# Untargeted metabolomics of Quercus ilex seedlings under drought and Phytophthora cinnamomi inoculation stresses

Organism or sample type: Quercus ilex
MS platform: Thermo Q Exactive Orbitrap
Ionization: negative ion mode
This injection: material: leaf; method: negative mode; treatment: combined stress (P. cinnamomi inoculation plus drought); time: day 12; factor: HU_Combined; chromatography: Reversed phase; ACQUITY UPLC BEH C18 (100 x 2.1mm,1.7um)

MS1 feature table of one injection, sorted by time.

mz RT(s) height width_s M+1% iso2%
564.330 625 3.2e6 2 29 5
476.278 626 2.4e6 2 24 -
577.269 626 2.3e6 2 29 -
393.172 627 6.5e6 14 21 4
461.159 627 2.4e6 15 24 -
529.146 627 1.2e6 15 - -
112.982 627 3.3e6 4 - -
379.156 627 1.5e6 6 20 -
101.934 627 4.6e6 3 - -
91.004 627 3.6e6 3 - -
279.163 628 7.7e5 3 - -
115.921 628 6.8e6 198 - -
561.328 628 5.8e6 2 32 7
131.944 628 2.4e6 203 - -
629.315 629 1.2e6 2 40 -
593.273 629 2.4e6 3 31 7
505.302 630 2.1e6 2 30 7
431.220 630 1.3e6 3 29 -
725.396 630 1.1e6 2 34 -
487.291 630 7.5e5 4 33 -
699.381 630 6.1e6 2 32 8
767.368 630 1.8e6 2 39 -
519.369 630 8.2e5 3 33 -
248.080 631 2.2e6 35 - -
112.981 631 3.6e6 5 - -
101.934 632 4.3e6 4 - -
99.926 632 1.2e6 19 - -
421.188 632 9.2e5 3 17 -
91.004 632 3.2e6 3 - -
379.234 633 7.2e5 2 17 -
112.982 633 3.7e6 6 - -
851.516 633 9.9e5 2 52 -
505.258 633 9.1e5 2 29 -
112.982 634 3.5e6 8 - -
78.959 634 2.1e6 18 - -
537.328 634 1.1e6 2 28 -
634.334 635 1.0e6 2 36 -
725.396 635 8.5e5 2 37 -
566.346 635 5.4e6 2 29 7
101.934 635 4.0e6 4 - -
587.357 635 1.0e6 2 33 -
478.294 635 9.6e5 2 24 -
608.318 636 1.4e6 2 31 -
519.369 636 1.1e6 2 34 -
505.302 636 1.6e6 2 31 -
452.278 636 2.0e6 2 24 -
421.227 637 2.1e6 3 22 -
523.340 637 5.1e6 2 36 7
501.359 637 4.0e6 2 34 -
591.328 637 2.2e6 2 38 11
659.315 637 8.2e5 2 34 -
339.200 638 4.6e6 18 21 6
101.934 638 4.0e6 2 - -
397.226 638 4.1e6 3 22 5
563.343 638 3.2e6 2 31 4
537.328 639 2.1e6 2 25 7
101.934 639 4.2e6 2 - -
78.959 639 1.9e6 4 - -
566.346 640 4.4e6 2 28 6
91.004 640 3.6e6 8 - -
634.334 640 9.8e5 2 32 -
128.950 640 1.1e6 103 - -
463.291 641 1.1e6 4 - -
99.926 641 1.2e6 123 - -
478.294 641 7.7e5 2 25 -
271.228 641 1.3e6 2 18 -
441.253 641 2.0e6 3 23 -
112.982 642 3.0e6 7 - -
523.340 642 1.5e6 3 33 -
101.934 643 3.6e6 1 - -
563.343 643 2.1e6 2 36 -
591.328 643 1.1e6 4 34 -
455.353 643 1.0e6 3 34 -
501.359 643 7.6e5 2 37 -
595.289 643 7.5e5 3 30 -
112.982 644 3.6e6 6 - -
101.934 644 3.8e6 2 - -
485.279 644 1.2e6 3 24 -
102.957 645 1.3e6 18 - -
101.934 646 4.0e6 5 - -
306.919 646 7.3e5 238 - -
433.236 648 8.0e5 3 23 -
112.982 648 4.2e6 6 - -
114.990 648 2.5e6 61 - -
91.004 650 3.8e6 10 - -
112.982 650 3.4e6 3 - -
144.923 651 4.5e6 39 - -
101.934 651 4.1e6 4 - -
481.257 653 7.0e6 3 25 4
549.245 653 1.1e6 3 25 -
91.004 653 3.5e6 2 - -
361.167 654 1.3e6 3 20 -
101.934 654 4.3e6 7 - -
455.250 655 1.5e6 3 27 -
144.923 655 4.7e6 5 - -
112.982 655 2.9e6 5 - -
266.919 656 1.3e6 34 - -
144.923 657 4.5e6 4 - -
91.004 657 3.2e6 2 - -
91.004 658 3.7e6 4 - -
507.272 658 9.5e5 3 31 -
78.959 660 2.2e6 21 - -
469.266 660 7.9e5 5 26 -
112.982 661 2.8e6 7 - -
669.579 662 2.8e6 2 47 10
755.525 662 1.3e6 2 61 17
737.566 662 2.7e6 2 44 11
328.903 663 8.6e5 10 - -
110.976 663 4.4e6 8 - -
91.004 663 3.4e6 12 - -
481.257 664 5.9e6 3 25 5
549.245 664 9.3e5 3 27 -
555.284 665 2.2e6 3 27 -
353.215 665 1.5e6 16 - -
377.273 665 6.5e6 4 22 4
101.934 666 3.9e6 2 - -
78.959 666 2.2e6 3 - -
459.327 666 1.6e6 2 30 -
112.982 667 2.7e6 6 - -
144.923 667 4.0e6 64 - -
435.252 667 7.8e5 3 17 -
101.934 669 4.0e6 3 - -
483.273 669 3.8e6 3 25 5
112.982 669 2.4e6 4 - -
101.934 671 3.8e6 2 - -
78.959 671 2.3e6 5 - -
101.934 672 3.6e6 3 - -
112.981 674 2.5e6 5 - -
112.982 674 2.4e6 2 - -
91.004 674 3.7e6 86 - -
391.288 675 2.9e6 15 25 -
112.981 675 2.7e6 3 - -
101.934 675 3.6e6 3 - -
555.284 676 2.9e6 4 30 6
101.934 677 3.9e6 5 - -
430.928 678 8.6e5 145 - -
459.327 678 7.8e5 2 37 -
571.289 679 2.5e6 4 28 -
339.200 680 5.7e6 9 22 5
478.294 680 8.1e5 4 37 -
337.205 681 2.9e6 4 - -
112.982 681 2.7e6 12 - -
483.273 683 2.3e6 4 27 6
101.934 683 3.4e6 5 - -
591.278 684 7.8e5 2 38 -
505.333 684 1.5e6 2 32 -
573.320 684 1.1e6 3 39 -
112.982 685 2.5e6 11 - -
459.327 690 1.1e6 3 31 -
101.934 692 3.4e6 6 - -
509.288 695 6.5e6 4 26 5
577.276 695 9.8e5 4 35 -
362.941 696 2.2e6 148 - -
112.982 696 2.3e6 4 - -
449.312 696 1.2e6 4 30 -
381.231 696 1.3e6 6 22 -
588.897 697 3.6e6 144 - -
101.934 697 3.2e6 4 - -
718.855 698 1.6e6 120 - -
78.959 699 2.9e6 33 - -
101.934 700 3.1e6 1 - -
112.982 700 2.1e6 2 - -
101.934 702 3.3e6 3 - -
656.885 702 2.0e6 137 - -
112.982 703 2.5e6 8 - -
446.906 703 5.3e6 150 - -
110.976 706 3.8e6 23 - -
101.934 706 3.2e6 10 - -
78.959 710 3.2e6 8 - -
112.982 710 2.3e6 7 - -
317.951 710 1.3e6 146 - -
724.872 710 1.3e6 131 - -
110.976 711 3.8e6 3 - -
786.843 711 9.2e5 117 - -
721.571 712 1.2e6 2 45 10
653.584 712 1.2e6 2 47 -
739.530 712 7.4e5 2 61 -
101.934 713 3.1e6 11 - -
112.982 715 2.3e6 10 - -
650.868 717 2.3e6 140 - -
491.360 718 4.2e6 4 31 6
559.347 718 1.4e6 5 - -
514.893 718 4.5e6 146 - -
385.939 718 9.8e5 139 - -
582.881 719 3.2e6 140 - -
110.976 721 4.1e6 10 - -
112.982 721 2.6e6 12 - -
520.910 721 5.0e6 145 - -
294.953 722 1.9e6 161 - -
101.934 727 2.9e6 17 - -
519.405 728 3.7e6 3 34 7
112.982 728 2.7e6 13 - -
473.400 728 2.2e6 2 36 -
204.030 728 1.0e6 54 - -
587.393 728 9.5e5 4 - -
112.982 729 2.5e6 9 - -
78.959 729 3.5e6 20 - -
78.959 733 3.6e6 2 - -
110.976 733 4.4e6 18 - -
112.982 733 2.3e6 5 - -
